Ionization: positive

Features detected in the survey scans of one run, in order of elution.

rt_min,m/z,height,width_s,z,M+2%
9.11,241.886,1.3e1,4,-,-
9.11,106.076,1.1e1,4,-,-
9.12,486.097,4.2e1,4,-,-
9.12,405.211,2.5e1,4,-,-
9.12,147.069,1.8e1,3,-,-
9.12,169.979,1.8e1,8,-,-
9.12,466.226,5.0e1,5,-,-
9.12,425.143,3.7e1,4,-,-
9.12,791.386,3.6e1,3,-,-
9.12,369.172,2.9e1,3,-,-
9.12,489.109,2.2e1,6,-,-
9.12,795.339,1.9e1,3,-,-
9.12,159.971,1.8e1,4,-,-
9.12,258.890,1.1e1,6,-,-
9.13,827.280,1.3e1,3,-,-
9.13,112.518,9.1e0,4,-,-
9.16,141.003,9.1e0,3,-,-
9.17,288.294,2.4e1,3,-,-
9.17,139.994,1.9e1,4,-,-
9.17,145.936,1.6e1,4,-,-
9.18,141.962,4.3e1,7,-,-
9.18,159.967,1.8e1,15,-,-
9.18,171.999,1.4e1,4,-,-
9.18,117.964,1.1e1,4,-,-
9.19,258.893,1.1e1,6,-,-
9.20,158.006,2.5e1,27,-,-
9.21,241.891,2.4e1,7,-,-
9.22,111.522,2.1e1,29,-,-
9.23,114.968,1.2e1,4,-,-
9.23,139.991,2.0e1,5,-,-
9.23,101.076,9.1e0,6,-,-
9.24,130.012,1.3e1,11,-,-
9.28,111.986,2.5e1,17,-,-
9.28,112.519,1.2e1,6,-,-
9.29,258.896,1.0e1,6,-,-
9.32,145.932,1.8e1,6,-,-
9.32,154.996,1.5e1,2,-,-
9.34,141.002,1.0e1,4,-,-
9.34,303.899,1.1e1,5,-,-
9.36,169.983,1.4e1,4,-,-
9.36,130.010,1.3e1,9,-,-
9.37,139.988,1.5e1,5,-,-
9.37,159.970,1.1e1,6,-,-
9.38,143.964,1.7e1,8,-,-
9.38,159.966,1.1e1,10,-,-
9.40,112.517,1.3e1,8,-,-
9.40,117.941,9.3e0,4,-,-
9.42,100.012,8.6e0,6,-,-
9.46,141.961,3.8e1,2,-,-
9.47,145.929,2.0e1,2,-,-
9.47,114.973,1.1e1,6,-,-
9.48,100.510,2.6e1,20,-,-
9.50,169.981,2.1e1,9,-,-
9.52,111.986,2.4e1,8,-,-
9.53,143.962,1.2e1,9,-,-
9.54,154.995,1.8e1,12,-,-
9.56,241.893,2.1e1,6,-,-
9.57,258.893,1.0e1,7,-,-
9.59,143.965,1.5e1,4,-,-
9.59,112.965,1.4e1,7,-,-
9.59,113.018,1.1e1,9,-,-
9.61,186.965,4.8e1,6,-,-
9.62,241.889,1.6e1,5,-,-
9.62,171.999,1.6e1,7,-,-
9.63,141.962,4.0e1,16,-,-
9.63,111.521,2.1e1,30,-,-
9.63,113.014,1.2e1,3,-,-
9.65,143.963,1.7e1,4,-,-
9.65,112.518,1.3e1,10,-,-
9.66,117.961,1.2e1,5,-,-
9.66,176.976,9.1e0,4,-,-
9.67,141.966,4.2e1,5,-,-
9.67,169.983,1.7e1,4,-,-
9.67,158.004,2.8e1,6,-,-
9.67,139.992,2.5e1,17,-,-
9.67,145.963,9.3e0,4,-,-
9.68,145.931,9.1e0,6,-,-
9.69,158.008,2.6e1,7,-,-
9.69,241.892,2.0e1,3,-,-
9.70,154.996,1.6e1,5,-,-
9.72,112.960,1.1e1,5,-,-
9.72,149.957,9.7e0,3,-,-
9.72,114.971,9.5e0,7,-,-
9.74,111.989,1.9e1,9,-,-
9.77,184.992,2.0e1,18,-,-
9.77,171.998,1.4e1,5,-,-
9.77,258.893,1.2e1,5,-,-
9.78,130.012,1.6e1,11,-,-
9.78,1179.397,1.5e1,5,-,-
9.79,141.965,4.8e1,10,-,-
9.80,953.109,9.1e0,3,-,-
9.81,1179.145,1.3e1,6,-,-
9.82,943.710,1.1e1,6,1,-
9.83,113.018,1.5e1,10,-,-
9.83,1191.895,1.0e1,5,-,-
9.83,153.992,9.1e0,3,-,-
9.83,1191.152,9.1e0,4,-,-
9.83,137.988,8.3e0,4,-,-
9.84,1191.627,1.3e1,8,-,-
9.85,143.966,1.7e1,8,-,-
9.85,1179.638,1.6e1,7,-,-
9.85,953.307,1.3e1,3,-,-
9.85,943.897,9.1e0,4,-,-
9.86,169.986,1.6e1,4,-,-
9.87,112.518,1.3e1,29,-,-
9.88,183.084,4.3e1,4,-,-
9.88,111.985,2.3e1,21,-,-
9.88,953.482,1.0e1,5,-,-
9.89,115.967,2.6e1,39,-,-
9.91,130.972,3.9e1,4,-,-
9.92,141.962,4.4e1,8,-,-
9.94,143.962,1.3e1,4,-,-
9.94,117.961,1.3e1,4,-,-
9.94,114.975,1.1e1,11,-,-
9.95,176.980,1.0e1,2,-,-
9.96,112.963,1.4e1,2,-,-
9.99,169.983,1.7e1,5,-,-
9.99,102.031,8.6e0,4,-,-
10.00,130.014,1.0e1,4,-,-
10.01,156.973,1.2e1,6,-,-
10.02,145.931,1.1e1,5,-,-
10.03,159.974,1.1e1,6,-,-
10.04,165.989,1.1e1,8,-,-
10.05,184.990,2.0e1,7,-,-
10.05,141.990,1.0e1,3,-,-
10.06,241.891,1.5e1,6,-,-
10.06,112.955,1.1e1,5,-,-
10.08,102.014,9.3e0,13,-,-
10.09,460.272,5.1e1,4,-,-
10.09,111.983,2.2e1,7,-,-
10.11,113.016,1.5e1,7,-,-
10.11,184.984,1.5e1,8,-,-
10.11,159.968,1.3e1,3,-,-
10.12,141.000,1.1e1,5,-,-
10.13,258.878,1.1e1,6,-,-
10.14,141.963,4.3e1,9,-,-
10.16,130.011,1.7e1,4,-,-
10.18,139.993,2.6e1,7,-,-
10.18,112.968,1.5e1,3,-,-
10.19,158.007,2.2e1,12,-,-
10.21,100.510,2.6e1,57,-,-
10.22,111.986,1.5e1,6,-,-
10.27,101.075,9.1e0,5,-,-
10.27,143.963,1.4e1,6,-,-
10.27,297.251,1.1e1,3,-,-
10.28,346.299,5.0e1,6,-,-
10.29,376.305,1.1e1,5,-,-
10.30,360.316,4.2e1,5,-,-
10.30,100.016,9.1e0,4,-,-
10.31,140.998,1.1e1,5,-,-
10.32,113.016,1.1e1,13,-,-
10.33,569.244,3.5e1,4,-,-
10.33,369.141,1.6e1,5,-,-
10.33,633.282,1.5e1,4,-,-
10.33,286.127,1.3e1,5,-,-
10.33,539.278,1.1e1,4,-,-
10.33,813.203,1.0e1,5,-,-
10.33,336.262,3.3e1,3,-,-
10.33,733.798,1.2e1,5,-,-
10.33,112.518,1.1e1,2,-,-
10.33,101.070,1.1e1,5,-,-
10.34,722.440,4.3e1,3,-,-
10.34,1043.513,3.1e1,3,2,-
10.34,568.243,2.7e1,4,-,-
10.34,779.306,1.4e1,4,-,-
10.34,572.254,1.3e1,5,-,-
10.34,781.314,1.3e1,4,-,-
10.34,229.146,1.1e1,4,-,-
10.35,615.306,2.4e1,4,-,-
10.35,668.363,1.2e1,3,-,-
10.37,111.987,1.4e1,7,-,-
10.38,114.968,9.2e0,3,-,-
10.39,390.327,3.1e1,4,-,-
10.39,154.996,1.5e1,8,-,-
10.40,111.984,1.5e1,6,-,-
10.41,381.259,2.8e1,5,-,-
10.42,143.962,1.8e1,12,-,-
10.43,186.960,4.1e1,6,-,-
10.43,112.961,1.4e1,4,-,-
10.43,159.970,1.3e1,11,-,-
10.44,141.962,3.7e1,19,-,-
10.46,182.964,9.1e0,6,-,-
10.48,139.990,2.9e1,31,-,-
10.48,181.126,2.4e1,5,-,-
10.49,213.150,2.2e1,3,-,-
10.50,492.270,4.2e1,4,-,-
10.50,169.981,1.3e1,14,-,-
10.51,492.280,3.2e1,5,-,-
10.51,130.971,3.0e1,8,-,-
10.51,140.999,1.3e1,10,-,-
10.52,141.992,1.3e1,5,-,-
10.52,130.009,1.1e1,6,-,-
10.53,158.006,2.4e1,9,-,-
10.53,144.987,1.2e1,4,-,-
10.54,101.073,1.1e1,14,-,-
10.54,140.963,8.1e0,2,-,-
10.55,186.964,4.4e1,7,-,-
10.55,154.993,1.6e1,4,-,-
10.57,184.986,1.9e1,7,-,-
10.60,100.510,3.0e1,18,-,-
10.60,426.272,1.3e1,4,-,-
10.60,243.893,9.1e0,5,-,-
10.60,705.338,4.7e1,2,1,-
10.60,497.315,4.4e1,3,1,-
10.60,515.326,4.2e1,4,-,-
10.60,701.358,3.6e1,5,-,-
10.60,243.214,1.9e1,6,-,-
10.60,366.651,1.6e1,4,-,-
10.60,241.892,1.3e1,6,-,-
10.60,279.239,1.3e1,4,-,-
10.60,735.303,9.9e0,5,-,-
10.61,677.376,3.0e1,3,-,-
10.61,704.336,2.9e1,3,2,-
10.61,659.375,2.8e1,4,-,-
10.61,732.313,2.4e1,7,-,-
10.61,702.344,1.8e1,4,-,-
10.61,269.179,1.6e1,2,-,-
10.62,368.148,3.7e1,4,2,-
10.62,309.212,1.1e1,3,-,-
10.63,112.520,2.0e1,14,-,-
10.63,113.016,1.7e1,6,-,-
10.63,365.648,1.4e1,5,-,-
10.65,111.987,1.9e1,8,-,-
10.66,141.965,4.6e1,23,-,-
10.66,186.960,4.2e1,5,-,-
10.66,184.985,2.3e1,4,-,-
10.66,241.888,1.7e1,7,-,-
10.66,145.935,1.1e1,5,-,-
10.67,153.985,1.0e1,7,-,-
10.67,159.965,1.0e1,5,-,-
10.68,477.293,3.3e1,5,-,-
10.68,243.891,9.1e0,5,-,-
10.69,477.279,3.4e1,4,-,-
10.70,110.020,3.8e1,121,-,-
10.71,143.961,1.5e1,5,-,-
10.72,186.961,4.3e1,5,-,-
10.72,102.014,9.3e0,4,-,-
10.73,520.334,2.7e1,4,-,-
10.73,130.012,1.2e1,10,-,-
10.74,492.270,1.5e1,5,-,-
10.74,169.984,1.1e1,6,-,-
10.75,145.931,9.9e0,5,-,-
10.75,236.944,9.1e0,4,-,-
10.78,130.971,3.4e1,15,-,-
10.79,117.964,1.0e1,16,-,-
10.80,184.988,2.6e1,7,-,-
10.80,112.969,1.4e1,3,-,-
10.83,102.014,1.1e1,3,-,-
10.84,520.278,2.0e1,4,-,-
10.85,154.995,1.7e1,8,-,-
10.87,130.970,3.8e1,15,-,-
10.87,100.017,9.1e0,4,-,-
10.88,111.521,2.7e1,39,-,-
10.88,112.958,1.5e1,5,-,-
10.89,113.017,1.7e1,27,-,-
10.92,111.984,2.1e1,11,-,-
10.93,115.967,2.6e1,33,-,-
10.93,140.997,1.3e1,4,-,-
10.95,184.993,2.6e1,3,-,-
10.96,130.011,9.1e0,5,-,-
10.96,145.937,9.0e0,3,-,-
10.97,112.519,1.8e1,8,-,-
10.98,333.140,2.0e1,4,-,-
11.01,143.964,2.5e1,21,-,-
11.03,182.985,1.7e1,3,-,-
11.04,142.995,1.0e1,3,-,-
11.04,430.890,9.1e0,4,-,-
11.04,112.965,1.3e1,6,-,-
11.06,243.891,9.1e0,3,-,-
11.07,139.991,3.9e1,70,-,-
11.07,186.962,3.7e1,18,-,-
11.09,368.157,2.8e1,3,-,-
11.09,696.416,2.3e1,4,-,-
11.09,661.374,2.0e1,5,-,-
11.09,355.293,2.5e1,6,-,-
11.10,701.368,2.5e1,4,-,-
11.10,182.976,1.9e1,5,-,-
11.11,367.161,1.0e1,4,-,-
11.12,110.523,1.0e1,5,-,-
11.12,169.975,9.1e0,5,-,-
11.13,145.934,1.0e1,8,-,-
11.13,153.987,9.1e0,5,-,-
11.14,527.246,2.0e1,2,-,-
11.15,139.993,2.9e1,5,-,-
11.15,487.249,3.4e1,4,-,-
11.15,506.251,2.2e1,5,-,-
11.15,469.235,1.5e1,5,-,-
11.15,111.983,1.5e1,7,-,-
11.16,112.520,1.4e1,12,-,-
11.16,561.177,1.4e1,5,-,-
11.16,559.189,1.3e1,5,-,-
11.17,101.074,1.2e1,8,-,-
11.18,505.266,4.6e1,2,-,-
11.18,1309.048,9.1e0,3,-,-
11.19,130.014,8.1e0,6,-,-
11.20,113.016,2.1e1,3,-,-
11.20,100.011,1.0e1,3,-,-
11.20,184.991,2.3e1,13,-,-
11.21,169.981,1.1e1,3,-,-
11.22,111.522,3.2e1,28,-,-
11.22,159.972,1.2e1,5,-,-
11.24,186.966,3.3e1,6,-,-
11.24,500.280,1.8e1,2,-,-
11.25,1014.798,2.1e1,5,-,-
11.25,1018.779,1.9e1,5,-,-
11.25,241.891,1.6e1,7,-,-
11.25,1014.309,1.1e1,4,-,-
11.26,1353.068,1.7e1,4,-,-
11.26,112.518,1.4e1,8,-,-
11.26,1352.406,1.4e1,4,-,-
11.26,1014.554,2.1e1,4,2,-
11.26,1352.762,2.0e1,5,-,-
11.26,1018.550,1.4e1,5,2,-
11.27,542.322,2.6e1,3,-,-
11.27,101.071,1.5e1,8,-,-
11.27,636.202,1.4e1,4,-,-
11.27,337.177,1.4e1,4,-,-
11.27,1358.072,1.1e1,5,3,-
11.28,412.210,2.6e1,3,-,-
11.28,241.894,1.2e1,5,-,-
11.28,1359.083,9.1e0,3,-,-
11.29,452.248,4.8e1,4,-,-
11.29,141.967,4.3e1,6,-,-
11.29,184.990,3.0e1,3,-,-
11.29,1358.430,9.0e0,7,-,-
11.31,186.961,3.2e1,5,-,-
11.31,1018.560,1.5e1,6,-,-
11.31,602.258,1.1e1,5,-,-
11.31,632.202,4.3e1,4,-,-
11.31,596.300,2.3e1,5,-,-
11.31,117.959,1.1e1,7,-,-
11.32,596.316,2.4e1,5,-,-
11.32,223.990,8.7e0,5,-,-
11.33,561.276,4.4e1,5,-,-
11.33,637.205,3.4e1,4,-,-
11.33,143.963,2.1e1,7,-,-
11.33,495.187,1.0e1,2,-,-
11.33,169.984,1.0e1,7,-,-
11.34,633.202,4.2e1,3,1,-
11.34,601.264,2.5e1,6,-,-
11.34,154.996,1.6e1,11,-,-
11.36,112.518,1.4e1,6,-,-
11.36,101.076,1.0e1,6,-,-
11.37,543.275,4.2e1,3,-,-
11.37,544.275,3.6e1,4,-,-
11.37,569.245,3.2e1,3,-,-
11.37,262.230,2.8e1,5,-,-
11.37,570.259,1.1e1,5,-,-
11.37,568.236,4.9e1,5,-,-
11.37,533.348,2.7e1,5,-,-
11.37,286.121,2.4e1,5,-,-
11.37,515.325,2.3e1,4,-,-
11.37,571.241,2.3e1,4,-,-
11.37,668.174,9.1e0,3,-,-
11.38,115.969,2.5e1,10,-,-
11.38,113.019,1.8e1,6,-,-
11.38,619.245,1.1e1,3,-,-
11.38,701.393,1.0e1,3,-,-
11.39,337.278,2.5e1,3,-,-
11.39,732.317,1.1e1,5,-,-
11.39,275.203,1.1e1,5,-,-
11.40,140.996,2.2e1,9,-,-
11.42,113.968,4.7e1,20,-,-
11.42,111.980,1.3e1,4,-,-
11.45,141.961,3.8e1,7,-,-
11.46,140.999,1.6e1,4,-,-
11.48,469.234,1.8e1,3,-,-
11.49,333.248,2.8e1,3,-,-
11.49,165.990,1.3e1,5,-,-
11.50,145.965,1.2e1,5,-,-
11.50,984.571,1.0e1,3,-,-
11.50,243.897,1.0e1,2,-,-
11.50,505.257,9.1e0,4,-,-
11.51,487.248,3.8e1,4,-,-
11.51,337.279,1.8e1,4,-,-
11.51,560.180,1.4e1,4,-,-
11.52,336.270,4.3e1,6,-,-
11.53,489.265,2.0e1,6,-,-
11.53,412.213,2.4e1,4,-,-
11.53,158.008,2.1e1,18,-,-
11.53,529.259,9.1e0,5,-,-
11.54,141.966,3.8e1,4,-,-
11.55,140.998,1.8e1,5,-,-
11.55,223.992,1.0e1,3,-,-
11.56,452.242,4.1e1,3,-,-
11.57,169.981,1.1e1,19,-,-
11.59,355.271,1.2e1,2,-,-
11.59,405.266,1.1e1,5,-,-
11.59,100.014,1.1e1,4,-,-
11.60,497.320,4.0e1,5,1,-
11.60,580.292,2.0e1,3,-,-
11.60,544.285,1.6e1,4,-,-
11.61,568.236,4.3e1,3,-,-
11.61,543.288,2.6e1,3,-,-
11.61,286.126,1.8e1,5,-,-
11.61,553.277,1.3e1,4,-,-
11.61,142.992,1.1e1,9,-,-
11.62,560.380,3.4e1,3,-,-
11.62,571.254,2.4e1,4,-,-
11.62,130.970,2.4e1,11,-,-
